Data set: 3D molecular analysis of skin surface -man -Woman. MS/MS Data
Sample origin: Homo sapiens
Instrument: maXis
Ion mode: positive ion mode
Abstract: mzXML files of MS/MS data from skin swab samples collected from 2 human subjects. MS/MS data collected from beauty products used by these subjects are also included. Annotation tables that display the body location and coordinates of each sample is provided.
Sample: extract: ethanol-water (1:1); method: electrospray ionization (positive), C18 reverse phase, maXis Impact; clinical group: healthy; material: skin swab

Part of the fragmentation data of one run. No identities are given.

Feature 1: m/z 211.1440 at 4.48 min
strong (>30%): 105.073 105.862 130.055 141.167 175.142 183.133 193.123
medium (5-30%): 195.213 209.069

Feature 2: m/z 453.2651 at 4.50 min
strong (>30%): 190.125 216.123 254.251 272.259 275.156 309.165 343.223 347.201 355.100 368.221 385.735 397.188 413.271 451.231

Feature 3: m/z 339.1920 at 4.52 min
strong (>30%): 109.061 115.989 137.134 204.093 233.154 239.044 255.216 257.111 277.173 281.137 284.158 290.215 318.169 337.192

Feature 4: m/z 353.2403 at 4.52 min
strong (>30%): 351.213
medium (5-30%): 141.170 149.051 159.994 163.079 243.144 271.202 295.258 302.112 331.164 334.140 337.130 351.258 351.280

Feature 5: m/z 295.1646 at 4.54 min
strong (>30%): 96.065 107.049 114.905 122.075 137.062 142.119 145.103 160.129 162.138 256.101 257.255 278.248 293.167 293.248

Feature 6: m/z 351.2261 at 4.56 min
strong (>30%): 109.064 181.116 193.048 199.145 218.170 225.118 245.047 269.112 273.120 274.167 289.196 293.172 332.941 349.182

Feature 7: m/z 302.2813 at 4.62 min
strong (>30%): 266.248
medium (5-30%): 123.123 129.056 137.061 170.083 174.140 183.175 189.105 221.223 249.136 249.192 255.181 264.234 267.251

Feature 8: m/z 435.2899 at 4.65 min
strong (>30%): 111.009 137.151 205.197 213.955 223.092 246.104 247.133 276.710 284.192 375.223 377.132 378.138 399.229 433.253

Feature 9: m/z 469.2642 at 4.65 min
strong (>30%): 122.072 132.085 138.068 147.119 162.069 167.104 209.092 295.227 324.179 338.015 362.708 452.273 467.228 467.750

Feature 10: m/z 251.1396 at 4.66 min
strong (>30%): 147.085 155.108 201.059 206.013 232.080 241.824 249.117 249.150 249.224
medium (5-30%): 240.736

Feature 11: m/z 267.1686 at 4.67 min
strong (>30%): 97.068 124.026 127.117 128.092 171.029 219.135 227.129 228.237 232.238 241.960 249.145 251.207 265.141 265.170

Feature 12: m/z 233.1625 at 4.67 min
strong (>30%): 149.003 156.071 160.079 166.054 197.089 200.132 206.039 209.104 225.163
medium (5-30%): 149.046 190.078 203.124

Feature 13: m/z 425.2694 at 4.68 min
strong (>30%): 110.097 132.048 184.952 190.897 204.078 249.142 283.173 302.178 315.170 335.120 365.122 368.198 397.069 409.260

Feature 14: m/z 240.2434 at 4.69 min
strong (>30%): 127.083 137.095 149.124 156.962 195.133 201.960 210.162 215.778 221.096 221.146 238.107
medium (5-30%): 129.162 232.869

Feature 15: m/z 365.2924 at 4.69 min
strong (>30%): 151.129 167.032 167.077 185.047 202.028 225.246 262.210 273.113 279.129 305.251 307.233 350.178 356.170 363.217

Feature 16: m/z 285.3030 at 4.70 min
strong (>30%): 103.077 161.025 167.076 240.230 241.234 249.180 283.151
medium (5-30%): 145.096 150.061 165.966 190.037 194.006 209.116 223.065

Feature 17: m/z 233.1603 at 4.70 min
strong (>30%): 100.993 134.999 165.861 169.055 171.048 191.127 193.998 196.084 209.081 213.091 213.961 215.101 231.123 231.147

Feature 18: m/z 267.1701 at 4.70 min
strong (>30%): 119.087 173.012 187.991 188.032 215.182 225.139 241.058 241.283 248.082 249.123 251.206 265.196 267.167
medium (5-30%): 265.132

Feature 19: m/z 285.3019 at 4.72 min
strong (>30%): 123.079 125.056 131.051 151.006 159.144 163.036 178.846 196.185 222.079 231.205 240.228 241.235 243.234 245.215

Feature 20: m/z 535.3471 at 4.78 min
strong (>30%): 123.077 155.098 164.082 165.091 235.134 235.800 252.154 326.178 398.316 419.237 439.214 491.228 527.962 533.307

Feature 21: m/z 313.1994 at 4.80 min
strong (>30%): 125.094 139.076 163.161 169.114 171.103 173.087 192.095 233.155 250.189 253.141 254.092 277.184 278.238 279.194

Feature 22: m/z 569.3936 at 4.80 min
strong (>30%): 124.088 144.074 177.110 179.110 235.791 278.172 334.104 471.074 517.171 520.139 534.360 566.361 567.341 567.375

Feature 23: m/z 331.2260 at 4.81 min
strong (>30%): 171.103 189.112
medium (5-30%): 105.083 123.117 125.098 137.058 139.066 143.107 172.104 205.103 229.083 289.148 295.195 313.199

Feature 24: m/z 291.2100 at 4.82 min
strong (>30%): 109.105 117.130 151.075 160.134 180.145 197.162 254.243 272.253 273.193 273.219 273.271 274.185 289.291
medium (5-30%): 259.139

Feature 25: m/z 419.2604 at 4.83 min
strong (>30%): 127.117 129.054 181.053 196.137 205.086 237.223 305.161 306.149 309.238 313.040 363.952 391.691 401.288 417.257

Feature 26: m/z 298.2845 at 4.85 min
strong (>30%): 280.265
medium (5-30%): 91.068 93.057 108.093 121.105 209.084 239.130 240.243 241.033 250.253 257.150 259.177 288.192 296.182

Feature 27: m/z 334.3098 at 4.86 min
strong (>30%): 316.283
medium (5-30%): 154.200 168.008 213.109 252.271 257.111 262.226 273.150 276.131 281.277 297.241 298.273 299.275 317.285

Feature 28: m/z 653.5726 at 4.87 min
strong (>30%): 338.267
medium (5-30%): 174.030 191.037 279.069 279.255 280.249 280.277 291.159 317.212 340.265 353.216 465.253 633.423 651.392

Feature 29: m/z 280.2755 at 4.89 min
strong (>30%): 117.074 123.079 127.034 129.065 129.095 139.073 163.113 207.172 219.015 221.120 223.131 276.912 278.192 278.248

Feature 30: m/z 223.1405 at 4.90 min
strong (>30%): 80.060 87.108 101.953 138.026 164.154 177.061 180.134 182.076 205.095 207.055 213.903 221.138
medium (5-30%): 187.117

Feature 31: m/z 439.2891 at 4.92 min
strong (>30%): 112.058 115.053 127.043 189.119 196.129 227.130 261.953 311.188 349.948 366.128 370.087 437.186 437.212 437.248

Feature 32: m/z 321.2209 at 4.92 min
strong (>30%): 319.133 319.183 319.216
medium (5-30%): 131.085 135.038 137.065 181.089 212.038 247.161 260.066 265.174 266.141 275.147 301.301

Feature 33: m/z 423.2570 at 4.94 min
strong (>30%): 141.094 176.124 191.106 215.060 215.133 292.982 303.159 307.181 363.175 375.274 415.688 421.217 421.254 421.290

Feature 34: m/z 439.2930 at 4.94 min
strong (>30%): 104.111 148.028 155.957 189.112 201.099 229.140 249.162 335.678 338.301 340.145 381.098 404.096 437.226 437.280

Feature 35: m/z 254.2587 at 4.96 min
strong (>30%): 121.098 128.986 135.117 149.134 155.103 159.019 206.161 217.196 224.241 225.241 226.105 227.057 236.234 252.158

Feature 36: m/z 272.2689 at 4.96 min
strong (>30%): 254.248 255.249
medium (5-30%): 117.057 121.105 141.116 183.077 204.096 218.783 221.037 224.243 229.116 236.244 237.223 237.242

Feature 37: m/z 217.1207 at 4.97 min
strong (>30%): 85.109 109.076 123.161 128.984 137.111 161.020 166.080 169.011 176.090 177.015 184.077 196.093 201.822 214.981

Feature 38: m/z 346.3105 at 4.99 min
strong (>30%): 143.089 192.036 221.064 227.162 227.204 228.203 231.081 245.104 256.276 287.210 309.701 327.232 340.163 344.277

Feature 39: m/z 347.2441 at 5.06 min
strong (>30%): 105.071 110.097 195.035 228.204 254.260 258.905 261.109 287.198 313.301 328.266 329.223 330.309 331.186 345.166

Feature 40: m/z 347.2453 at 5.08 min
strong (>30%): 130.996 206.125 287.193 293.220 312.284 313.093 326.678 329.002 329.241 331.304 332.310 337.131 345.152 345.197

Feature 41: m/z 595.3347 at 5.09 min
strong (>30%): 105.073 134.115 168.117 193.120 212.038 213.106 218.241 239.109 338.206 438.207 445.323 494.263 523.326 593.336

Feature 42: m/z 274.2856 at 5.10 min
strong (>30%): 256.264 257.268
medium (5-30%): 99.116 117.070 141.092 144.998 155.044 155.103 199.131 201.065 204.093 211.989 213.103 226.251

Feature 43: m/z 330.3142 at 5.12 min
strong (>30%): 294.280 312.291
medium (5-30%): 110.068 181.167 262.254 264.268 265.268 277.217 278.224 292.265 295.282 295.311 313.294 328.267

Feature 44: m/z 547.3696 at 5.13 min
strong (>30%): 149.061 159.127 185.129 217.968 389.190 416.158 453.311 460.112 466.275 526.513 537.262 545.258 545.317 547.365

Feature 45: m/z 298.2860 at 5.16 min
strong (>30%): 280.264 281.263
medium (5-30%): 145.098 167.066 177.004 231.114 237.153 239.162 250.256 257.102 257.252 262.262 276.171 279.228

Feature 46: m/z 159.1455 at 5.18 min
strong (>30%): 133.075 145.077 148.062
medium (5-30%): 128.948

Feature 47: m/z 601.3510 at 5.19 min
strong (>30%): 109.068 200.014 204.113 227.129 227.162 291.206 413.211 419.722 495.906 565.428 581.315 584.299 599.325 601.356

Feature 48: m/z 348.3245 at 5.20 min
strong (>30%): 119.148 139.043 151.043 215.077 245.131 263.097 283.274 294.281 297.111 306.278 314.277 330.304 346.205 346.309

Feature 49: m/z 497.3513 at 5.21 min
strong (>30%): 191.142 213.048 267.157 292.934 296.285 308.700 310.061 313.128 339.169 373.229 379.158 414.220 479.268 495.282

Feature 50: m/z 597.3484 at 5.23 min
strong (>30%): 97.103 159.039 246.139 303.154 317.212 319.157 363.216 417.226 435.284 463.281 504.250 525.272 593.566 595.331

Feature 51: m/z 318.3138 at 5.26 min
strong (>30%): 282.284 300.290
medium (5-30%): 80.110 133.103 137.060 155.823 220.215 222.979 236.161 238.832 250.152 256.267 281.267 316.221

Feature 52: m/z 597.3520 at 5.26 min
strong (>30%): 146.042 200.138 275.130 281.131 291.200 317.180 351.162 477.241 523.117 547.319 572.325 583.318 594.347 595.333

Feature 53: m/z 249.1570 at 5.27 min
strong (>30%): 161.081 171.105 174.075 186.023 186.950 192.084 197.067 214.142 220.053 221.102 229.155 247.142
medium (5-30%): 191.065

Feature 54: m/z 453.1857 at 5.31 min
strong (>30%): 135.001 159.084 209.047 215.060 236.084 243.061 267.112 268.108 310.963 319.158 331.190 355.971 367.202 451.236

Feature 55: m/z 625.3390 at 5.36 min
strong (>30%): 109.068 287.192 319.321 321.173 333.112 368.255 394.062 505.341 539.645 609.359 622.335 622.387 622.859 623.315

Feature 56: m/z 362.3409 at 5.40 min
strong (>30%): 344.315 345.315
medium (5-30%): 106.065 114.117 230.102 261.270 263.010 271.173 276.270 278.932 281.201 297.203 346.318 360.199

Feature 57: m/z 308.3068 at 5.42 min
strong (>30%): 125.059 175.072 176.121 185.088 190.169 193.120 194.122 203.184 229.194 261.180 263.139 273.191 291.196 291.284

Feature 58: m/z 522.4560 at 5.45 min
strong (>30%): 153.097 193.122 194.952 222.035 257.884 277.182 297.080 313.202 393.225 437.166 475.170 507.477 519.318 520.332

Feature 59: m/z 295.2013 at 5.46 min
strong (>30%): 160.134 279.233 293.132 293.207 293.245
medium (5-30%): 153.146 163.148 205.132 223.131 248.116 261.180 277.212 290.918 293.171

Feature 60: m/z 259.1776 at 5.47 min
strong (>30%): 130.992 179.041 182.162 184.993 205.200 207.218 215.060 215.966 222.035 257.097 257.249

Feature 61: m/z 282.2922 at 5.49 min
strong (>30%): 97.105 131.006 135.050 151.019 151.112 193.064 201.068 206.854 251.157 252.268 264.265 265.268 280.111 280.191

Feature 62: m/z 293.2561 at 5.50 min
strong (>30%): 107.082 107.965 134.119 142.118 160.137 172.205 234.192 235.055 251.160 255.137 273.229 275.200 291.196 291.244

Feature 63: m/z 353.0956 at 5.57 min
strong (>30%): 150.071 227.144 243.120 267.193 289.186 291.220 293.217 307.163 311.122 312.129 319.236 330.980 351.179 351.207

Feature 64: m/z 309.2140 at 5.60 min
strong (>30%): 115.970 123.077 142.939 159.122 186.083 193.045 195.030 215.057 245.186 249.152 251.154 267.190 307.152 307.182

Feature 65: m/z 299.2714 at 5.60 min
strong (>30%): 282.278
medium (5-30%): 111.083 121.098 149.105 169.119 203.096 204.190 219.112 252.278 259.956 263.239 264.281 281.251 284.298

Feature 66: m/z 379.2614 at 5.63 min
strong (>30%): 95.051 123.082 165.086 207.135 293.183 305.175 318.202 321.259 360.192 373.118 377.231
medium (5-30%): 125.095 269.714 321.195

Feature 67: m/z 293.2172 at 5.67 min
strong (>30%): 131.001 142.123 160.134 184.988 245.113 273.223 291.155
medium (5-30%): 209.116 237.005 251.160 253.224 275.203 277.223 291.188

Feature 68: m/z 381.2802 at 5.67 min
strong (>30%): 123.042 124.095 177.161 255.124 295.173 301.231 316.249 317.123 343.133 358.189 366.296 378.222 379.211 379.250

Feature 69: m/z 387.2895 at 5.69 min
strong (>30%): 127.117 149.105 171.100 185.147 187.078 253.217 293.114 298.935 305.251 312.185 326.293 337.116 338.696 385.141

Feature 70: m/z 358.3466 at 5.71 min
strong (>30%): 106.067 107.084 109.099 129.068 130.050 134.999 213.109 290.285 295.231 322.313 323.317 340.318 341.283
medium (5-30%): 228.153

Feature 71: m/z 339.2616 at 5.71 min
strong (>30%): 136.058 172.992 199.145 231.172 250.155 255.115 279.207 291.240 293.244 297.161 297.199 298.158 330.180 337.107

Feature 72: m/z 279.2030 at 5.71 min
strong (>30%): 123.077 133.096 135.115 153.127 193.114 207.035 221.229 245.066 256.152 263.236 264.238 277.170 277.211 277.247

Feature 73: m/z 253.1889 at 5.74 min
strong (>30%): 91.079 125.135 133.086 140.145 151.110 151.151 154.996 194.999 195.116 217.195 235.207 248.998 251.122 251.163

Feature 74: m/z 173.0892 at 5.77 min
strong (>30%): 117.881 124.999 125.099 149.134 150.013 160.069 171.139

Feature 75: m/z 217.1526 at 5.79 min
strong (>30%): 121.065 125.099 130.999 144.955 149.132 154.099 166.996 181.135 183.066 196.118 199.132 200.143 200.972 201.136

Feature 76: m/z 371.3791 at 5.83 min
strong (>30%): 282.281 369.261
medium (5-30%): 125.070 131.017 243.222 255.226 278.880 283.280 291.199 302.888 311.142 342.177 353.329 360.192

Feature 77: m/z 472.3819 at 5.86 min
strong (>30%): 127.077 213.077 236.152 238.159 240.061 292.202 351.135 369.192 396.698 399.242 405.205 434.943 457.316 470.406

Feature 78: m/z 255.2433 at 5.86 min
strong (>30%): 123.851 129.095 167.146 181.041 181.138 194.089 195.091 196.104 217.202 219.207 235.174 237.225 239.192 253.176

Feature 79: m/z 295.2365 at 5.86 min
strong (>30%): 109.105 142.122 143.082 160.133 201.136 212.944 218.053 223.164 237.220 249.214 250.143 251.173 278.235 293.246

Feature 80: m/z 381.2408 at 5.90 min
strong (>30%): 82.931 136.023 138.818 153.832 223.092 235.217 237.119 247.208 283.284 289.167 298.094 325.151 379.250 379.354

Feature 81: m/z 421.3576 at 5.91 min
strong (>30%): 114.141 156.061 207.135 257.112 283.196 308.224 309.231 336.772 359.169 379.169 382.101 383.245 419.235 419.393

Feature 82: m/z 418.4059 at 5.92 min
strong (>30%): 102.088 274.259 312.331 384.220 400.380
medium (5-30%): 95.047 183.036 224.125 313.328 319.150 331.132 357.188 416.280 416.796

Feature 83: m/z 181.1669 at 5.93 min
strong (>30%): 95.047 107.088 119.018 123.122 155.078 163.150 164.148 165.094
medium (5-30%): 139.177

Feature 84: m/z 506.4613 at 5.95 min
strong (>30%): 114.092 169.061 173.076 211.132 295.224 310.149 400.375 407.942 444.399 444.961 447.277 466.817 485.371 503.339

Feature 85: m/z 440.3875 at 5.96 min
strong (>30%): 128.030 154.940 189.172 241.958 283.193 289.067 335.215 358.288 365.153 376.346 416.187 417.251 421.134 425.195

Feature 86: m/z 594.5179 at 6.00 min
strong (>30%): 95.088 136.076 173.058 252.278 253.138 280.244 325.143 326.139 365.899 453.256 488.422 496.158 501.510 592.403

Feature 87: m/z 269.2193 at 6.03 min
strong (>30%): 95.086 111.093 137.098 137.130 152.908 155.106 180.113 191.180 206.202 211.124 222.192 225.010 235.211 267.156

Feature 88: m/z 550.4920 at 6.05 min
strong (>30%): 102.100 174.990 219.852 223.089 244.164 268.943 282.271 301.180 378.743 464.142 474.580 518.996 527.989 547.368

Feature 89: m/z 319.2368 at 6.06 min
strong (>30%): 129.013 133.100 167.107 191.015 193.084 195.211 236.204 260.200 274.210 301.213 305.258 312.326 317.106 317.170

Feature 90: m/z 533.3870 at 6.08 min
strong (>30%): 123.042 125.061 135.084 151.021 173.081 181.095 303.172 420.020 429.845 441.253 443.187 470.082 485.322 531.360

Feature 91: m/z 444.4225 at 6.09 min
strong (>30%): 144.998 150.113 221.116 243.896 247.246 307.222 310.310 338.344 343.205 347.102 401.296 419.172 427.298 442.341
